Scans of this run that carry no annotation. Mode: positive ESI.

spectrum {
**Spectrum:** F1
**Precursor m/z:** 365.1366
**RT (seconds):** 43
m/z | интенсивность %
:--- | :---
129.0217 | 9.57
149.0595 | 5.74
173.0054 | 3.83
180.9315 | 12.44
182.1440 | 5.74
191.0250 | 4.79
191.1369 | 2.87
203.1265 | 7.65
215.0204 | 6.22
233.0312 | 9.33
233.0844 | 10.28
243.1006 | 6.94
261.1019 | 4.31
263.0997 | 8.61
263.8767 | 5.98
265.0606 | 5.74
278.1242 | 4.54
281.0971 | 7.89
284.0346 | 5.98
291.0361 | 6.46
311.1462 | 9.81
338.9666 | 7.65
348.1190 | 9.09
363.0181 | 3.83
365.1382 | 100.00
}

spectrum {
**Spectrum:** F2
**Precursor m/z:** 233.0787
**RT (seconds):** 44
m/z | интенсивность %
:--- | :---
77.0410 | 9.70
81.0668 | 12.40
84.9604 | 71.44
86.0981 | 18.32
102.9692 | 18.60
103.0111 | 13.21
105.0711 | 9.70
109.9977 | 13.75
112.9904 | 9.16
114.9478 | 11.59
125.0929 | 6.20
125.9830 | 29.91
131.0010 | 9.44
132.1000 | 7.55
138.0575 | 7.55
144.9903 | 10.24
145.0166 | 10.24
153.0511 | 6.74
157.0821 | 12.67
159.9683 | 9.16
160.9967 | 8.09
162.0067 | 13.75
162.9714 | 21.84
163.0257 | 23.18
165.0043 | 8.36
169.0235 | 9.97
181.0267 | 9.97
186.0799 | 6.47
197.0127 | 10.78
197.0667 | 14.82
199.0616 | 7.55
208.9745 | 9.70
215.0188 | 7.55
222.0126 | 7.82
231.1472 | 11.32
233.0811 | 100.00
}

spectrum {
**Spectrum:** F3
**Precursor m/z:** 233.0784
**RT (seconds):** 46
m/z | интенсивность %
:--- | :---
84.9596 | 71.88
86.0986 | 5.13
105.0342 | 13.88
116.9877 | 6.84
117.0022 | 8.75
117.0529 | 7.79
118.0852 | 4.18
125.9875 | 23.00
131.9744 | 6.46
137.0381 | 5.13
140.0405 | 10.27
143.9994 | 17.68
144.9524 | 4.94
144.9996 | 7.79
146.9707 | 4.94
147.0133 | 4.37
149.0082 | 7.23
149.0565 | 7.79
157.9934 | 7.60
161.0122 | 7.60
162.9686 | 10.08
163.0265 | 15.21
164.9644 | 5.70
164.9837 | 4.75
177.0138 | 4.56
181.0381 | 10.83
182.9946 | 7.60
186.9940 | 7.23
192.9621 | 5.89
193.0039 | 4.56
196.0670 | 9.12
196.9948 | 4.37
199.0938 | 7.03
209.9821 | 6.65
215.1119 | 5.70
233.0798 | 100.00
}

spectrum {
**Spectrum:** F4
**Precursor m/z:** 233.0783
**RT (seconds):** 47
m/z | интенсивность %
:--- | :---
81.0320 | 4.28
84.0442 | 3.46
84.9596 | 20.26
86.0982 | 3.67
97.0661 | 4.07
97.9674 | 6.01
100.9667 | 6.82
102.9726 | 3.67
105.0357 | 14.05
119.0523 | 3.26
121.0640 | 4.48
125.9855 | 12.52
127.0064 | 3.97
134.0094 | 4.58
137.0584 | 3.46
138.9906 | 3.67
140.0378 | 4.28
144.9563 | 6.01
145.0175 | 5.29
147.0433 | 4.99
159.0632 | 4.17
162.0056 | 4.68
163.0290 | 19.25
168.9790 | 3.46
171.9827 | 3.97
179.0027 | 6.31
179.1052 | 4.07
181.0345 | 6.72
182.0157 | 3.56
193.0251 | 3.77
197.0812 | 3.26
206.9782 | 4.99
208.9724 | 3.77
209.0384 | 3.46
215.0291 | 4.28
233.0791 | 100.00
}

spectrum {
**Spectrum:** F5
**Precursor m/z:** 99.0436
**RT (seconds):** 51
m/z | интенсивность %
:--- | :---
74.9762 | 11.40
87.5236 | 12.87
96.5322 | 33.08
99.0438 | 100.00
}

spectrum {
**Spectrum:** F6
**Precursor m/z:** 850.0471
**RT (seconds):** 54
m/z | интенсивность %
:--- | :---
149.9529 | 4.48
153.9856 | 4.39
212.9152 | 4.39
216.9551 | 4.39
227.9293 | 7.62
236.9584 | 4.48
245.0156 | 4.39
245.9363 | 4.03
246.9259 | 6.27
249.8950 | 5.38
299.9291 | 4.12
336.0441 | 4.48
359.9443 | 12.37
465.6847 | 4.57
523.9384 | 5.20
583.9863 | 5.83
655.9774 | 11.83
675.9793 | 6.18
808.0012 | 100.00
809.0007 | 20.25
850.0488 | 9.14
}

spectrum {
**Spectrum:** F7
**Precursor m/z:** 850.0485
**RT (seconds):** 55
m/z | интенсивность %
:--- | :---
154.9979 | 5.53
166.0320 | 4.54
197.9532 | 5.11
210.9168 | 8.37
225.9322 | 11.63
227.9263 | 16.46
244.9286 | 5.39
245.9383 | 6.52
283.0570 | 5.96
315.0090 | 4.97
373.0352 | 4.82
377.0194 | 5.11
382.9106 | 5.96
390.4298 | 5.39
413.9781 | 4.68
427.2046 | 5.25
444.9828 | 4.54
445.8466 | 4.82
492.8521 | 4.82
523.9675 | 4.82
525.7486 | 4.97
536.9425 | 4.54
543.9703 | 7.94
563.9641 | 4.97
564.9785 | 4.54
596.4885 | 4.97
675.9781 | 7.52
695.9899 | 4.54
705.4183 | 5.25
707.8589 | 5.11
773.7410 | 5.25
778.8597 | 4.54
807.9958 | 100.00
809.0071 | 27.10
809.9995 | 7.37
850.0402 | 6.95
}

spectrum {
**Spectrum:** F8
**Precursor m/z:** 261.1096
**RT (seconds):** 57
m/z | интенсивность %
:--- | :---
77.0353 | 9.26
84.0801 | 9.26
84.9639 | 10.49
87.0359 | 11.73
87.0992 | 9.26
95.0650 | 11.11
98.9404 | 10.80
100.0731 | 9.26
105.0339 | 9.88
109.0999 | 11.42
121.0593 | 11.42
123.0417 | 10.19
125.0909 | 9.26
131.0555 | 11.42
135.9461 | 10.49
142.0878 | 11.73
144.1000 | 14.50
145.0121 | 10.49
149.0087 | 9.57
163.0674 | 15.12
164.9786 | 7.71
170.0864 | 10.49
181.9321 | 10.80
191.0183 | 7.41
193.0360 | 11.42
200.1299 | 100.00
215.0252 | 14.20
218.9930 | 8.64
225.1512 | 12.66
227.0876 | 11.73
228.1183 | 18.52
242.0426 | 9.88
242.1409 | 8.33
244.1522 | 19.14
246.1338 | 66.65
261.1122 | 52.15
}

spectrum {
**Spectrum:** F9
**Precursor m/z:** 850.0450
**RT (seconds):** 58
m/z | интенсивность %
:--- | :---
137.9909 | 5.56
165.9417 | 5.56
185.9515 | 5.40
208.9613 | 5.40
227.9329 | 15.73
228.9126 | 11.93
234.9582 | 5.56
245.9354 | 24.49
246.9193 | 12.88
248.9148 | 6.84
255.9777 | 6.36
299.9265 | 11.60
315.9420 | 9.06
317.9409 | 8.11
319.9358 | 9.54
360.9303 | 5.56
401.9424 | 5.88
428.0744 | 5.56
442.4463 | 6.68
452.9373 | 5.72
461.0054 | 5.40
543.9566 | 9.54
583.9617 | 10.17
598.9951 | 6.04
606.3984 | 6.68
655.9785 | 11.93
668.9849 | 6.04
675.9796 | 24.33
676.9964 | 7.47
712.1338 | 5.56
807.9064 | 8.26
808.0048 | 100.00
808.1544 | 5.40
809.0089 | 16.37
809.2715 | 7.63
850.0356 | 7.31
}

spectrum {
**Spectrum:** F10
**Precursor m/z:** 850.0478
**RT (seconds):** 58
m/z | интенсивность %
:--- | :---
121.9988 | 4.73
175.9878 | 5.55
191.0244 | 5.24
208.9642 | 4.83
227.9254 | 6.17
246.9211 | 4.83
248.9122 | 4.83
267.9558 | 4.93
299.9305 | 8.12
315.9471 | 5.76
319.9005 | 4.73
323.9542 | 4.73
337.3697 | 5.45
370.9735 | 4.32
470.4628 | 5.04
480.9907 | 4.32
523.9472 | 4.11
543.9702 | 5.76
583.9651 | 4.52
656.9713 | 6.27
675.9720 | 5.04
808.0013 | 100.00
808.9971 | 31.35
}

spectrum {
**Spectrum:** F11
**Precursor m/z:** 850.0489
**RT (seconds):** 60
m/z | интенсивность %
:--- | :---
175.9881 | 6.71
212.9185 | 5.00
286.0782 | 4.21
319.9312 | 8.28
675.9883 | 12.10
807.9998 | 100.00
809.0059 | 20.53
850.0484 | 10.30
}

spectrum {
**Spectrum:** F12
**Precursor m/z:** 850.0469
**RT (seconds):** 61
m/z | интенсивность %
:--- | :---
153.9872 | 5.12
154.8684 | 7.31
165.9398 | 5.99
173.9848 | 4.82
175.9897 | 7.17
208.9665 | 5.85
212.9863 | 4.68
227.0890 | 5.26
227.9251 | 10.96
228.9088 | 6.73
233.0773 | 6.29
235.9766 | 5.55
243.9439 | 6.14
245.9364 | 5.99
246.9200 | 7.75
248.9212 | 8.62
249.8977 | 5.55
249.9344 | 5.41
250.9056 | 4.97
299.9273 | 13.60
319.9352 | 8.04
368.0694 | 6.43
451.9467 | 7.17
453.9457 | 5.41
480.9570 | 5.12
503.9294 | 5.70
543.9453 | 5.26
563.9664 | 6.14
570.4305 | 4.82
635.9471 | 4.97
642.4006 | 5.55
655.9726 | 10.24
675.9827 | 16.08
753.4562 | 5.70
808.0048 | 100.00
809.0056 | 11.69
}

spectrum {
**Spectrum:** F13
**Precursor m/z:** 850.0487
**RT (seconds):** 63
m/z | интенсивность %
:--- | :---
135.9762 | 4.86
151.9445 | 4.86
169.9745 | 4.22
171.9941 | 4.00
175.9851 | 4.43
212.9174 | 4.86
227.9295 | 5.19
248.9275 | 4.86
266.9271 | 5.19
299.9248 | 13.40
359.9534 | 5.08
411.9403 | 4.11
429.9532 | 5.30
521.9420 | 4.11
543.9670 | 6.05
563.9567 | 6.59
563.9868 | 7.68
607.5046 | 4.11
613.0309 | 4.00
655.9708 | 4.54
675.9716 | 10.92
695.9832 | 4.54
807.5192 | 6.49
808.0024 | 100.00
809.0026 | 21.41
810.0170 | 4.86
}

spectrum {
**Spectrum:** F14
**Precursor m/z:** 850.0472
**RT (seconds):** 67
m/z | интенсивность %
:--- | :---
116.1182 | 4.70
125.9929 | 4.17
155.9844 | 5.84
164.9602 | 6.47
175.9852 | 4.80
183.9518 | 4.70
210.9162 | 4.39
227.9259 | 12.01
228.9097 | 5.11
245.9399 | 4.39
248.9172 | 4.59
299.9214 | 4.70
319.9405 | 5.11
375.6557 | 5.74
382.7888 | 4.07
431.9409 | 4.59
523.9541 | 4.70
675.9790 | 13.05
694.0030 | 4.28
695.9639 | 4.80
696.0138 | 4.59
807.9995 | 100.00
808.9978 | 22.55
850.0349 | 8.25
}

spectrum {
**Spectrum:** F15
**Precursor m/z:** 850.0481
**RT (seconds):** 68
m/z | интенсивность %
:--- | :---
153.9854 | 4.13
175.9894 | 6.05
207.9211 | 6.24
212.9136 | 6.34
225.9340 | 4.32
228.9089 | 4.71
245.9402 | 11.05
299.9324 | 8.74
325.0915 | 4.61
328.9735 | 6.43
396.9874 | 4.23
416.9398 | 4.42
430.8414 | 4.03
655.9719 | 7.40
675.9784 | 11.91
807.9994 | 100.00
809.0104 | 18.44
850.0391 | 11.43
}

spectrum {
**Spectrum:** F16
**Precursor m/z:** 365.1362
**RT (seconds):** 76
m/z | интенсивность %
:--- | :---
82.9802 | 7.71
98.0947 | 7.47
100.0724 | 7.95
126.0557 | 9.64
149.0118 | 6.74
158.0005 | 5.54
162.9962 | 9.40
163.0738 | 5.30
168.0958 | 8.92
195.1150 | 9.16
197.0123 | 10.85
197.0815 | 7.95
198.1273 | 7.47
206.0303 | 6.99
212.1348 | 7.71
218.1064 | 11.80
222.8362 | 7.71
224.0331 | 9.40
233.1151 | 6.74
240.0844 | 9.16
241.1138 | 6.51
243.1019 | 7.23
248.1517 | 7.23
252.0543 | 8.44
254.9982 | 7.23
261.1051 | 4.82
261.8916 | 12.77
266.9741 | 8.44
275.9053 | 9.64
281.1461 | 7.23
295.9338 | 10.36
303.3048 | 5.78
311.1674 | 16.15
320.2212 | 7.23
360.2634 | 5.78
365.1391 | 100.00
}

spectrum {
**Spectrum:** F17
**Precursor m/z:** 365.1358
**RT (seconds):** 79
m/z | интенсивность %
:--- | :---
84.0433 | 10.39
86.0951 | 9.03
90.9384 | 2.11
91.0378 | 6.32
96.0447 | 7.38
141.1581 | 6.02
164.9849 | 4.06
211.0122 | 3.61
211.9783 | 7.83
212.1222 | 5.27
229.0337 | 3.46
230.1390 | 12.81
240.0502 | 4.82
246.9063 | 5.87
261.1189 | 6.77
263.1259 | 5.72
267.1532 | 5.42
270.1282 | 3.46
271.9791 | 3.77
279.1448 | 4.97
281.1507 | 14.16
282.1379 | 4.67
289.9787 | 3.61
299.1548 | 5.12
311.1634 | 5.12
319.1937 | 5.12
329.1706 | 10.85
347.1818 | 14.45
350.1890 | 6.63
355.2245 | 3.31
365.1368 | 100.00
}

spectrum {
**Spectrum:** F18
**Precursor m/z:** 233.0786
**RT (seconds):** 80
m/z | интенсивность %
:--- | :---
84.9583 | 29.66
105.0376 | 5.89
114.9591 | 5.49
116.9612 | 9.35
118.0866 | 9.55
120.0797 | 7.52
120.9850 | 6.91
125.9884 | 6.71
132.1043 | 5.49
143.9963 | 15.44
145.0196 | 8.74
147.0627 | 6.91
154.9672 | 10.97
161.0492 | 6.10
162.9635 | 7.32
163.0300 | 11.79
163.9807 | 5.49
173.1184 | 7.93
174.9879 | 8.33
177.0055 | 6.91
181.0349 | 17.88
190.9645 | 2.64
192.9949 | 6.10
193.0126 | 7.12
205.0408 | 8.94
208.9710 | 10.16
215.1370 | 6.51
223.0584 | 6.30
225.0704 | 7.12
233.0760 | 100.00
}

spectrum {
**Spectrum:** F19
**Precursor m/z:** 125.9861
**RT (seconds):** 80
m/z | интенсивность %
:--- | :---
80.0510 | 5.23
84.9580 | 100.00
99.0059 | 7.11
99.0471 | 5.44
106.9432 | 6.27
109.0289 | 6.07
117.0432 | 11.51
121.9849 | 7.11
125.9835 | 5.86
}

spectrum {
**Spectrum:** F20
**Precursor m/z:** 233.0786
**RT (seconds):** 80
m/z | интенсивность %
:--- | :---
84.9596 | 58.45
101.9923 | 5.25
102.9690 | 7.00
105.0315 | 10.72
112.9917 | 8.09
115.9585 | 11.16
125.9849 | 19.47
136.9218 | 3.72
141.9566 | 7.22
143.0425 | 10.06
143.9942 | 7.00
145.0150 | 16.63
158.9988 | 7.22
159.9702 | 7.22
160.9879 | 4.38
162.9703 | 7.22
163.0276 | 13.56
166.9878 | 5.03
179.0011 | 9.41
181.0426 | 7.88
187.1453 | 5.69
187.9967 | 6.13
192.9783 | 10.50
196.0495 | 5.69
208.9815 | 15.32
214.1358 | 8.09
215.0202 | 5.03
215.1394 | 24.73
233.0801 | 100.00
}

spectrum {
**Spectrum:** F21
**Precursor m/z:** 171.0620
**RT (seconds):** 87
m/z | интенсивность %
:--- | :---
83.0854 | 14.65
84.0120 | 12.08
84.9596 | 100.00
85.9602 | 15.75
94.1005 | 4.39
97.0982 | 21.97
102.9657 | 14.65
109.0663 | 6.59
111.0328 | 11.35
125.9881 | 33.33
130.0878 | 11.35
132.0026 | 4.76
135.9911 | 6.23
141.0458 | 10.62
143.8165 | 6.23
143.9960 | 25.63
148.0386 | 12.45
149.9421 | 7.69
153.0883 | 7.69
167.0182 | 14.65
171.0653 | 11.35
}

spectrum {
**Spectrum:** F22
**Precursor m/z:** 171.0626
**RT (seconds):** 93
m/z | интенсивность %
:--- | :---
84.9601 | 100.00
102.9719 | 10.88
106.9617 | 6.12
110.0159 | 14.62
110.9730 | 6.12
111.0461 | 11.90
119.0824 | 13.61
125.9897 | 17.00
126.9457 | 14.97
128.0255 | 14.28
130.9979 | 9.86
134.9420 | 10.55
155.1378 | 19.04
158.0665 | 11.57
162.0069 | 8.16
}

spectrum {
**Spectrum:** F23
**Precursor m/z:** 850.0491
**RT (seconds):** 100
m/z | интенсивность %
:--- | :---
175.9865 | 4.81
185.9511 | 5.48
227.9206 | 7.43
228.9102 | 4.05
245.9387 | 11.56
246.9235 | 4.30
319.9399 | 6.50
324.9311 | 6.24
543.9572 | 4.56
675.9747 | 11.73
693.9917 | 4.47
808.0073 | 100.00
809.0073 | 16.37
810.0139 | 8.44
}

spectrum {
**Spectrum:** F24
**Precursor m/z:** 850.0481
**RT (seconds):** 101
m/z | интенсивность %
:--- | :---
153.0046 | 5.99
199.8240 | 4.13
212.9166 | 5.99
227.9252 | 5.37
228.9073 | 4.34
228.9747 | 4.86
245.9379 | 9.40
247.9276 | 7.64
318.9186 | 4.24
362.9431 | 4.54
499.9533 | 4.86
523.9447 | 4.75
543.9578 | 4.86
563.9747 | 7.85
607.9981 | 4.65
618.0261 | 5.79
675.9753 | 6.51
808.0016 | 100.00
809.0015 | 12.19
810.0016 | 5.27
850.0490 | 10.13
}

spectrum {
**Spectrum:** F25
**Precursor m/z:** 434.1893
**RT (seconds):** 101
m/z | интенсивность %
:--- | :---
87.0939 | 7.89
99.0807 | 6.76
105.0367 | 9.86
105.9806 | 7.89
127.0882 | 8.45
139.0461 | 10.99
141.1090 | 9.01
153.0028 | 8.73
167.0203 | 10.42
169.0944 | 9.58
170.1019 | 10.71
179.0016 | 7.60
182.1285 | 10.71
193.0470 | 9.58
202.0549 | 11.55
206.9231 | 7.04
229.0738 | 12.12
232.9619 | 9.01
239.9252 | 12.40
246.0914 | 7.60
249.8891 | 7.04
264.1196 | 7.89
272.1448 | 8.45
273.1447 | 9.86
278.0129 | 10.42
288.0814 | 8.17
288.8743 | 9.01
290.9455 | 10.71
315.7557 | 13.53
316.0709 | 9.86
323.1562 | 6.76
337.0841 | 7.89
375.1426 | 9.86
387.2134 | 8.73
426.8651 | 7.60
434.1937 | 100.00
}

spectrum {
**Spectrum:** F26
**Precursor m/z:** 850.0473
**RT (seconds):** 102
m/z | интенсивность %
:--- | :---
129.9849 | 5.36
155.0010 | 5.98
164.9558 | 5.49
175.9892 | 5.12
188.1321 | 4.39
199.1093 | 4.15
208.1774 | 4.15
228.9075 | 8.05
233.9436 | 5.36
236.9634 | 5.12
244.9071 | 4.64
244.9284 | 4.15
245.9372 | 9.03
247.0023 | 9.15
248.9164 | 8.78
271.9370 | 4.39
288.9997 | 5.73
299.9220 | 5.98
304.0125 | 6.22
319.9305 | 6.71
485.8601 | 4.27
543.9752 | 4.15
544.9556 | 8.17
561.9678 | 4.64
563.9676 | 10.73
583.9943 | 4.03
592.5308 | 4.51
600.8926 | 4.39
641.8930 | 4.39
650.0709 | 4.39
655.9586 | 8.42
675.9743 | 9.88
676.0032 | 9.63
807.9996 | 100.00
809.0010 | 16.47
850.0434 | 5.24
}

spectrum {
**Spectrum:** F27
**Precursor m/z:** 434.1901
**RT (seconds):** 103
m/z | интенсивность %
:--- | :---
105.0355 | 5.30
118.0897 | 4.71
123.0925 | 5.15
133.9942 | 4.42
139.1276 | 5.01
139.9987 | 2.94
146.0302 | 4.86
149.0258 | 4.12
149.0651 | 10.31
155.0020 | 4.42
159.0597 | 12.82
169.0995 | 2.94
170.1064 | 5.45
175.0680 | 4.12
194.1580 | 5.60
197.0148 | 4.12
201.0718 | 4.27
211.0886 | 3.68
211.1399 | 3.83
220.0245 | 5.45
239.1870 | 6.04
244.0926 | 5.74
250.0462 | 3.68
250.9850 | 6.48
289.1707 | 2.94
305.1124 | 4.12
313.9815 | 3.24
323.1507 | 7.36
337.0921 | 10.75
338.1136 | 6.77
359.1662 | 3.68
385.0327 | 5.15
386.0595 | 4.57
387.2467 | 3.98
417.1649 | 7.21
434.1902 | 100.00
}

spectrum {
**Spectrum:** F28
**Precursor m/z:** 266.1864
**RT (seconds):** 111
m/z | интенсивность %
:--- | :---
83.0509 | 52.85
91.0527 | 37.14
95.0599 | 100.00
97.1001 | 52.85
105.0108 | 35.72
105.0462 | 59.98
105.0709 | 52.85
109.0770 | 41.42
112.9027 | 54.28
116.9457 | 44.27
134.0847 | 50.00
144.9973 | 45.70
149.0096 | 47.12
150.0998 | 62.83
152.0773 | 52.85
160.9903 | 72.86
166.0565 | 38.57
169.1283 | 37.14
176.9897 | 54.28
179.0042 | 32.84
181.0372 | 64.25
183.0101 | 50.00
191.1521 | 31.41
196.9971 | 35.72
209.0305 | 45.70
209.1105 | 50.00
210.1498 | 35.72
215.0239 | 68.53
219.0500 | 38.57
219.1439 | 52.85
230.1626 | 95.67
231.1461 | 89.97
237.0727 | 45.70
244.9711 | 39.99
248.1819 | 34.26
249.0402 | 31.41
}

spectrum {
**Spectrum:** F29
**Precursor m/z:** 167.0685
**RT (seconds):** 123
m/z | интенсивность %
:--- | :---
84.9591 | 100.00
85.9634 | 4.47
89.0228 | 4.01
102.9708 | 17.41
105.0322 | 4.62
125.9851 | 6.63
132.9485 | 4.78
143.9997 | 12.02
148.9776 | 10.02
149.9520 | 5.55
150.0533 | 5.39
162.0080 | 5.24
167.0668 | 4.32
}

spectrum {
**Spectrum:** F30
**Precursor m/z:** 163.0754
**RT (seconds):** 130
m/z | интенсивность %
:--- | :---
77.0058 | 4.33
84.9591 | 100.00
88.9506 | 5.17
105.0351 | 32.01
106.0359 | 13.83
128.9881 | 9.72
140.0160 | 4.22
142.0503 | 6.55
145.0181 | 6.76
149.0136 | 4.12
163.0767 | 61.33
}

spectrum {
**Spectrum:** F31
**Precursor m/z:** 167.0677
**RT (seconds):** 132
m/z | интенсивность %
:--- | :---
84.9605 | 100.00
88.9514 | 30.08
102.9705 | 16.10
107.0457 | 9.75
109.0666 | 20.76
110.0930 | 11.87
119.9461 | 14.83
120.0796 | 15.67
124.0948 | 11.87
125.9868 | 13.13
147.9949 | 11.02
149.0069 | 8.05
162.0061 | 20.34
163.0251 | 12.71
}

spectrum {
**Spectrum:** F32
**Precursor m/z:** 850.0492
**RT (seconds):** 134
m/z | интенсивность %
:--- | :---
172.0043 | 4.56
175.9891 | 4.29
192.9564 | 4.69
206.9661 | 4.02
208.9670 | 5.50
212.9167 | 17.70
212.9661 | 6.30
226.9106 | 6.43
228.9100 | 5.09
230.9286 | 4.16
231.9113 | 4.43
233.0702 | 5.36
242.9235 | 4.43
246.8483 | 4.29
247.9308 | 4.43
248.9053 | 9.78
248.9770 | 4.69
265.9973 | 4.69
299.9255 | 6.97
309.0254 | 4.69
359.9517 | 4.16
362.9175 | 4.16
407.8218 | 5.90
410.8671 | 4.56
411.0707 | 4.02
440.0130 | 5.36
527.8722 | 4.43
534.9974 | 4.69
609.8891 | 4.16
655.9783 | 7.51
675.9804 | 13.67
806.9187 | 4.29
808.0015 | 100.00
809.0069 | 17.16
850.0468 | 17.70
}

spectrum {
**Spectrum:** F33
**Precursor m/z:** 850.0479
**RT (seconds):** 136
m/z | интенсивность %
:--- | :---
146.9673 | 6.40
164.9551 | 6.23
193.9956 | 5.73
195.0953 | 6.23
211.9405 | 6.40
214.9521 | 6.06
218.8833 | 7.24
227.9214 | 9.26
235.9752 | 6.06
245.9349 | 17.50
247.9358 | 5.39
248.9113 | 5.55
286.8658 | 6.57
297.9400 | 5.55
327.9749 | 6.23
339.9364 | 5.39
361.9790 | 5.55
378.9034 | 6.40
380.0155 | 5.89
455.3642 | 6.57
503.0132 | 5.89
541.1987 | 5.89
543.9601 | 7.57
561.0066 | 5.55
563.9606 | 9.09
593.8069 | 6.23
629.6200 | 5.55
655.9517 | 12.29
661.2985 | 5.73
675.9822 | 28.27
736.0753 | 5.73
752.6259 | 8.42
808.0045 | 100.00
808.8264 | 6.73
808.9962 | 28.27
850.0403 | 17.33
}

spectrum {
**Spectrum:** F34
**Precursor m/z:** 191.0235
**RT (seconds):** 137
m/z | интенсивность %
:--- | :---
84.9590 | 100.00
100.9531 | 7.93
100.9721 | 6.62
102.9695 | 23.55
104.0064 | 8.47
120.9760 | 7.14
125.9856 | 8.47
127.0047 | 17.72
128.9844 | 7.93
134.9733 | 12.43
143.9981 | 6.09
144.9605 | 7.93
145.0242 | 12.96
146.9969 | 14.28
155.0737 | 14.55
155.1019 | 9.00
162.0063 | 8.73
162.0525 | 5.82
163.0264 | 6.62
163.1187 | 8.47
165.0085 | 10.85
169.0228 | 9.26
173.0094 | 4.50
173.0684 | 18.25
173.1171 | 6.88
181.0410 | 5.29
}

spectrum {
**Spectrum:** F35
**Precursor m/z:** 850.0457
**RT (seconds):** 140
m/z | интенсивность %
:--- | :---
129.0529 | 4.56
171.2169 | 4.68
195.1369 | 4.80
212.9071 | 4.06
226.9734 | 4.93
227.0016 | 4.06
227.9271 | 11.82
228.9063 | 4.80
235.9736 | 4.19
245.9349 | 7.26
246.9198 | 5.05
247.9280 | 4.68
248.9142 | 4.31
265.9407 | 4.19
266.9260 | 4.06
276.9670 | 4.68
284.9861 | 4.43
299.9282 | 6.16
391.9312 | 4.06
411.9527 | 8.75
434.4239 | 4.31
450.9494 | 5.42
460.9808 | 4.19
487.0384 | 4.93
530.8300 | 6.77
543.9664 | 6.40
564.9957 | 9.11
579.0325 | 5.91
633.0479 | 4.31
635.9663 | 7.51
655.9772 | 6.90
675.9812 | 6.90
808.0019 | 100.00
808.9955 | 29.32
810.0060 | 4.19
850.0460 | 6.90
}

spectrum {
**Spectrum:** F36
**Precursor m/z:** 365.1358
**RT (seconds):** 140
m/z | интенсивность %
:--- | :---
100.0348 | 3.07
122.0582 | 2.05
140.0625 | 2.56
143.0004 | 2.15
145.0286 | 3.89
151.0049 | 3.69
157.0818 | 3.07
158.0885 | 1.84
170.0601 | 2.46
171.0883 | 2.15
175.9707 | 1.84
181.0044 | 3.07
181.0332 | 1.23
211.0331 | 2.77
216.9621 | 3.59
226.0006 | 3.49
233.0920 | 2.87
240.9227 | 4.41
241.0713 | 3.49
243.0938 | 4.82
265.0818 | 2.87
281.1513 | 14.86
282.1495 | 6.76
284.9772 | 1.54
309.1766 | 2.66
311.1423 | 3.07
317.0480 | 3.38
329.1799 | 3.49
340.9264 | 3.89
342.8606 | 2.77
345.2428 | 2.05
346.9710 | 4.41
365.1376 | 100.00
}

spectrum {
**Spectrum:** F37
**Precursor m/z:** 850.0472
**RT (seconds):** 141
m/z | интенсивность %
:--- | :---
136.9311 | 4.93
143.9791 | 5.80
149.9460 | 10.29
149.9700 | 4.93
151.9376 | 8.26
175.9878 | 20.29
200.9816 | 5.94
212.9130 | 13.48
227.9206 | 10.14
228.9099 | 10.44
229.9490 | 5.07
245.9396 | 14.49
246.9224 | 5.36
248.9156 | 7.54
250.9173 | 5.65
264.9318 | 5.22
279.9509 | 4.93
330.0374 | 7.54
339.9365 | 10.29
347.7803 | 4.93
357.9500 | 8.84
360.9368 | 4.93
379.9177 | 6.67
390.1676 | 5.65
439.9878 | 5.07
493.9224 | 6.09
518.9004 | 5.65
563.9719 | 5.80
564.0021 | 5.22
635.9698 | 5.65
655.9695 | 5.80
675.9824 | 23.19
693.9880 | 7.68
807.8553 | 6.81
808.0085 | 100.00
808.9992 | 11.60
}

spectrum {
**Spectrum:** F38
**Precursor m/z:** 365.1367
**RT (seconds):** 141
m/z | интенсивность %
:--- | :---
105.0312 | 3.33
112.0449 | 3.94
127.0459 | 3.53
150.0576 | 3.73
161.0110 | 3.63
178.9923 | 3.83
185.0533 | 1.82
189.0736 | 3.73
204.1436 | 2.73
210.0820 | 2.42
210.1107 | 3.13
216.9760 | 3.53
221.1392 | 2.22
225.0343 | 3.23
229.0338 | 3.33
236.9067 | 3.63
239.0749 | 2.12
244.1393 | 6.16
249.0461 | 3.33
257.2700 | 2.42
263.1611 | 3.33
269.1541 | 4.14
273.0357 | 2.73
281.1495 | 16.65
282.1499 | 4.04
284.9142 | 3.33
293.0804 | 3.13
311.1738 | 2.93
317.1301 | 3.23
328.9362 | 1.92
330.1758 | 2.62
336.9902 | 2.32
343.2188 | 3.23
347.1682 | 2.12
363.1590 | 2.93
365.1397 | 100.00
}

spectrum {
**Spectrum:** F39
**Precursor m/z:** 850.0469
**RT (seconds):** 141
m/z | интенсивность %
:--- | :---
149.9491 | 10.04
167.9388 | 6.51
183.9495 | 4.95
205.9234 | 5.52
207.9893 | 4.81
212.0259 | 4.67
227.9263 | 6.22
228.9139 | 8.63
233.0746 | 6.37
237.9196 | 6.65
243.9398 | 4.81
245.9413 | 15.98
246.9196 | 7.78
256.9709 | 6.79
264.9293 | 4.81
282.9281 | 5.09
299.9348 | 12.30
319.9124 | 5.37
324.9301 | 4.81
342.9097 | 5.23
359.9432 | 5.23
391.9291 | 8.48
561.9805 | 5.52
563.9915 | 6.51
565.7279 | 4.81
583.9751 | 5.37
618.5371 | 6.37
653.0699 | 4.95
675.9783 | 9.48
695.9839 | 6.79
726.0648 | 5.52
797.4296 | 4.81
808.0000 | 100.00
808.9971 | 14.43
810.0164 | 5.66
850.0353 | 13.57
}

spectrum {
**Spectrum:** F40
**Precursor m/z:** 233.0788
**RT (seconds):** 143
m/z | интенсивность %
:--- | :---
81.0576 | 3.89
84.9591 | 27.64
86.0983 | 4.17
97.0274 | 5.00
100.9659 | 4.44
105.0319 | 21.80
110.9753 | 5.97
116.9973 | 6.67
125.0482 | 3.89
125.9846 | 14.03
127.9889 | 4.58
141.9290 | 4.31
144.9400 | 4.03
144.9567 | 11.66
145.0182 | 4.17
145.0415 | 6.81
147.9545 | 4.31
148.1016 | 4.72
157.9947 | 5.14
160.9674 | 4.58
160.9953 | 8.61
161.9584 | 4.86
162.0053 | 5.00
162.0715 | 4.58
163.0286 | 4.44
173.0157 | 5.00
188.0950 | 5.55
189.1066 | 5.00
190.9134 | 5.00
193.0030 | 5.14
196.0967 | 6.25
203.9562 | 4.31
215.0155 | 5.28
215.1620 | 3.89
218.0688 | 5.42
233.0779 | 100.00
}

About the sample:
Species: Homo sapiens
Mass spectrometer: maXis
Treatment: antibiotic use within <1 month
Material: stool
Clinical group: born by C-section
Extract: 90% EtOH
Dataset: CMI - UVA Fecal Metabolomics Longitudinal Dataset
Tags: CMI, GNPS, Fecal, Metabolomics
MassIVE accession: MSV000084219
